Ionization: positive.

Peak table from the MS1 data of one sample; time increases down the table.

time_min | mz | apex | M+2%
13.55 | 918.531 | 2.9e1 | -
13.55 | 538.694 | 2.7e1 | -
13.55 | 115.966 | 2.7e1 | -
13.55 | 112.518 | 2.6e1 | -
13.56 | 580.225 | 3.3e1 | -
13.56 | 141.988 | 2.8e1 | -
13.56 | 918.514 | 2.6e1 | -
13.56 | 241.895 | 2.4e1 | -
13.56 | 165.999 | 1.2e1 | -
13.56 | 693.216 | 1.1e1 | -
13.56 | 709.208 | 1.8e1 | -
13.57 | 967.550 | 5.6e1 | -
13.58 | 685.143 | 2.2e1 | -
13.59 | 506.269 | 5.6e1 | -
13.59 | 568.149 | 1.1e1 | -
13.60 | 713.204 | 2.8e1 | -
13.61 | 125.972 | 1.3e1 | -
13.61 | 1123.385 | 1.4e1 | -
13.62 | 712.219 | 2.6e1 | -
13.62 | 968.535 | 2.1e1 | -
13.62 | 489.240 | 2.0e1 | -
13.62 | 988.505 | 2.0e1 | -
13.62 | 640.154 | 1.3e1 | -
13.62 | 284.920 | 1.2e1 | -
13.63 | 300.982 | 4.9e1 | -
13.63 | 1019.470 | 4.3e1 | -
13.63 | 291.615 | 4.2e1 | -
13.63 | 528.343 | 3.8e1 | -
13.64 | 270.607 | 3.8e1 | -
13.64 | 467.274 | 3.3e1 | -
13.64 | 780.332 | 3.0e1 | -
13.64 | 1083.374 | 1.1e1 | -
13.65 | 269.102 | 3.0e1 | -
13.65 | 539.701 | 2.1e1 | -
13.65 | 1121.397 | 1.9e1 | -
13.65 | 562.325 | 1.9e1 | -
13.65 | 292.613 | 1.2e1 | -
13.66 | 511.737 | 5.5e1 | -
13.66 | 1018.460 | 3.0e1 | -
13.66 | 948.518 | 2.8e1 | -
13.66 | 973.444 | 1.3e1 | -
13.67 | 304.982 | 6.1e1 | -
13.67 | 1020.475 | 3.4e1 | -
13.67 | 514.303 | 2.9e1 | -
13.67 | 779.333 | 2.8e1 | -
13.67 | 543.208 | 2.1e1 | -
13.67 | 512.235 | 5.8e1 | -
13.67 | 781.324 | 2.6e1 | -
13.67 | 537.697 | 2.0e1 | -
13.67 | 1025.489 | 1.9e1 | -
13.67 | 973.454 | 1.1e1 | -
13.68 | 528.332 | 4.5e1 | -
13.68 | 580.233 | 3.4e1 | -
13.68 | 513.222 | 2.4e1 | -
13.68 | 101.069 | 2.0e1 | -
13.68 | 521.230 | 1.3e1 | -
13.69 | 917.521 | 4.4e1 | -
13.69 | 521.249 | 2.0e1 | -
13.69 | 1506.734 | 1.6e1 | -
13.69 | 779.824 | 1.6e1 | -
13.69 | 292.119 | 1.5e1 | -
13.69 | 640.141 | 1.1e1 | -
13.70 | 536.190 | 6.0e1 | -
13.70 | 291.116 | 3.2e1 | -
13.70 | 140.996 | 2.8e1 | -
13.70 | 512.733 | 2.6e1 | -
13.70 | 712.231 | 1.8e1 | -
13.70 | 289.617 | 1.6e1 | -
13.70 | 752.852 | 1.3e1 | -
13.70 | 263.252 | 1.3e1 | -
13.70 | 1020.968 | 1.2e1 | -
13.70 | 714.206 | 1.1e1 | -
13.71 | 313.266 | 5.9e1 | -
13.71 | 948.540 | 2.9e1 | -
13.71 | 1503.745 | 2.7e1 | -
13.71 | 778.825 | 1.9e1 | -
13.71 | 968.550 | 1.7e1 | -
13.71 | 624.197 | 1.5e1 | -
13.71 | 808.270 | 1.3e1 | -
13.71 | 570.470 | 1.3e1 | -
13.72 | 538.199 | 5.5e1 | -
13.72 | 639.135 | 3.5e1 | -
13.72 | 713.214 | 3.0e1 | -
13.72 | 780.829 | 2.0e1 | -
13.72 | 300.986 | 4.5e1 | -
13.73 | 1022.483 | 5.4e1 | -
13.73 | 512.239 | 4.5e1 | -
13.73 | 641.116 | 1.6e1 | -
13.73 | 742.503 | 1.2e1 | -
13.73 | 111.118 | 1.1e1 | -
13.75 | 101.073 | 2.7e1 | -
13.75 | 158.967 | 1.8e1 | -
13.76 | 223.994 | 3.0e1 | -
13.76 | 1024.480 | 2.2e1 | -
13.76 | 782.335 | 1.6e1 | -
13.77 | 570.446 | 1.4e1 | -
13.78 | 543.191 | 2.3e1 | -
13.78 | 241.898 | 2.3e1 | -
13.79 | 641.143 | 1.5e1 | -
13.80 | 141.958 | 2.9e1 | -
13.80 | 313.911 | 1.2e1 | -
13.80 | 256.925 | 1.1e1 | -
13.81 | 639.126 | 3.1e1 | -
13.81 | 563.405 | 1.7e1 | -
13.82 | 967.544 | 2.0e1 | -
13.82 | 746.565 | 1.6e1 | -
13.82 | 687.127 | 1.1e1 | -
13.82 | 568.604 | 1.1e1 | -
13.83 | 186.982 | 2.6e1 | -
13.83 | 243.896 | 3.2e1 | -
13.83 | 506.268 | 2.5e1 | -
13.83 | 300.991 | 2.3e1 | -
13.83 | 449.269 | 1.6e1 | -
13.84 | 143.964 | 4.8e1 | -
13.84 | 394.359 | 1.9e1 | -
13.85 | 291.118 | 1.4e1 | -
13.86 | 141.002 | 2.8e1 | -
13.86 | 639.137 | 2.6e1 | -
13.86 | 482.414 | 1.9e1 | -
13.86 | 114.073 | 1.3e1 | -
13.87 | 270.604 | 2.0e1 | -
13.87 | 364.344 | 1.7e1 | -
13.88 | 100.014 | 2.9e1 | -
13.88 | 429.336 | 2.2e1 | -
13.89 | 182.969 | 4.9e1 | -
13.89 | 101.011 | 1.3e1 | -
13.90 | 156.995 | 1.4e1 | -
13.92 | 466.272 | 3.3e1 | -
13.93 | 114.078 | 1.2e1 | -
13.94 | 284.916 | 1.8e1 | -
13.95 | 746.551 | 1.1e1 | -
13.95 | 702.537 | 1.0e1 | -
13.96 | 101.015 | 1.1e1 | -
13.97 | 184.994 | 5.2e1 | -
13.97 | 140.996 | 4.5e1 | -
13.97 | 245.887 | 2.2e1 | -
13.98 | 143.963 | 5.5e1 | -
13.98 | 101.509 | 1.5e1 | -
13.98 | 352.323 | 1.1e1 | -
13.99 | 447.264 | 3.5e1 | -
13.99 | 466.265 | 1.8e1 | -
14.00 | 111.522 | 5.4e1 | -
14.00 | 600.422 | 1.5e1 | -
14.00 | 183.967 | 1.0e1 | -
14.01 | 243.888 | 4.3e1 | -
14.02 | 154.973 | 1.6e1 | -
14.05 | 241.890 | 2.9e1 | -
14.05 | 114.075 | 1.1e1 | -
14.05 | 445.131 | 4.8e1 | -
14.05 | 337.284 | 4.8e1 | -
14.05 | 485.126 | 3.0e1 | -
14.05 | 447.129 | 2.0e1 | -
14.05 | 284.917 | 1.9e1 | -
14.05 | 482.421 | 1.1e1 | -
14.06 | 182.967 | 4.5e1 | -
14.06 | 223.067 | 1.6e1 | -
14.07 | 494.188 | 2.6e1 | -
14.07 | 526.434 | 1.3e1 | -
14.08 | 140.996 | 4.1e1 | -
14.09 | 243.894 | 4.7e1 | -
14.09 | 117.965 | 1.3e1 | -
14.10 | 165.991 | 1.6e1 | -
14.10 | 435.279 | 1.0e1 | -
14.12 | 610.377 | 3.1e1 | -
14.12 | 452.406 | 1.8e1 | -
14.12 | 353.331 | 1.7e1 | -
14.12 | 715.232 | 1.4e1 | -
14.12 | 457.237 | 1.2e1 | -
14.13 | 137.969 | 1.4e1 | -
14.14 | 184.991 | 4.1e1 | -
14.14 | 115.968 | 3.0e1 | -
14.15 | 261.228 | 5.0e1 | -
14.15 | 186.982 | 3.1e1 | -
14.15 | 243.219 | 1.8e1 | -
14.15 | 284.925 | 1.8e1 | -
14.15 | 570.477 | 1.7e1 | -
14.15 | 482.415 | 1.1e1 | -
14.16 | 611.389 | 1.4e1 | -
14.16 | 269.075 | 1.3e1 | -
14.16 | 235.174 | 1.7e1 | -
14.16 | 435.085 | 1.6e1 | -
14.18 | 141.963 | 3.2e1 | -
14.18 | 156.996 | 1.3e1 | -
14.18 | 271.191 | 1.1e1 | -
14.18 | 551.421 | 1.1e1 | -
14.19 | 271.090 | 3.8e1 | -
14.20 | 101.011 | 1.4e1 | -
14.21 | 243.891 | 5.2e1 | -
14.21 | 335.262 | 4.4e1 | -
14.21 | 667.415 | 1.6e1 | -
14.21 | 273.091 | 1.1e1 | -
14.22 | 693.474 | 2.5e1 | -
14.22 | 241.894 | 2.4e1 | -
14.22 | 263.249 | 1.1e1 | -
14.22 | 867.326 | 1.3e1 | -
14.23 | 223.991 | 2.9e1 | -
14.23 | 815.404 | 2.0e1 | -
14.23 | 740.428 | 1.8e1 | -
14.23 | 806.392 | 1.8e1 | -
14.23 | 767.394 | 1.7e1 | -
